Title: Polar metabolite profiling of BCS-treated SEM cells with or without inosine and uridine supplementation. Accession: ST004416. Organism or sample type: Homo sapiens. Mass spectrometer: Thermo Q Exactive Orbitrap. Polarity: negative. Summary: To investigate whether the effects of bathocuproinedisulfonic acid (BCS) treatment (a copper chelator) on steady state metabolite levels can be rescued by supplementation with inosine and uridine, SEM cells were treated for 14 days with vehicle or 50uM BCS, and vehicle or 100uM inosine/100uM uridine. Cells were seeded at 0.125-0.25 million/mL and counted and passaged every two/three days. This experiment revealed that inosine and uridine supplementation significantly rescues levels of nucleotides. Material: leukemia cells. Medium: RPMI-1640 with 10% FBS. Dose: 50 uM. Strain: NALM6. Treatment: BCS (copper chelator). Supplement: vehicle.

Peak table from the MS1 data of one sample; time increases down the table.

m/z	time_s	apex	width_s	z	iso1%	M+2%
287.058	386	6.3e5	23	-	-	-
380.986	386	4.7e5	37	-	-	-
162.042	386	4.5e5	35	-	-	-
394.915	386	4.4e5	8	-	-	-
319.047	386	4.3e5	34	-	-	-
407.028	386	4.3e5	7	-	-	-
242.177	386	4.2e5	47	-	-	-
719.037	386	3.0e5	14	-	-	-
98.025	386	2.8e5	46	-	-	-
437.074	386	2.5e5	10	-	-	-
407.063	386	2.5e5	20	-	-	-
360.071	386	2.2e5	12	-	-	-
372.026	386	2.0e5	17	-	-	-
375.038	386	1.8e5	27	-	-	-
608.976	386	1.8e5	22	-	-	-
846.591	386	1.5e5	31	-	-	-
320.063	386	1.5e5	22	-	-	-
141.021	387	8.3e5	40	-	-	-
460.078	387	6.7e5	28	-	-	-
375.074	387	6.1e5	21	-	-	-
172.034	387	5.3e5	27	-	-	-
462.078	387	5.3e5	31	-	-	-
479.085	387	5.0e5	27	-	-	-
157.125	387	3.9e5	75	-	-	-
374.077	387	2.0e5	12	-	-	-
148.995	387	2.0e5	16	-	-	-
214.036	387	1.9e5	12	-	-	-
458.902	387	1.9e5	9	-	-	-
235.046	387	1.7e5	24	-	-	-
167.006	387	1.4e5	17	-	-	-
137.026	387	1.3e5	32	-	-	-
210.984	387	1.1e5	8	-	-	-
476.086	389	7.2e5	17	-	-	-
263.066	389	5.9e5	28	-	-	-
153.021	389	5.2e5	32	-	-	-
504.067	389	3.5e5	15	-	-	-
421.054	389	3.3e5	13	-	-	-
506.068	389	3.1e5	17	-	-	-
312.172	389	2.2e5	51	-	-	-
531.117	389	2.0e5	16	-	-	-
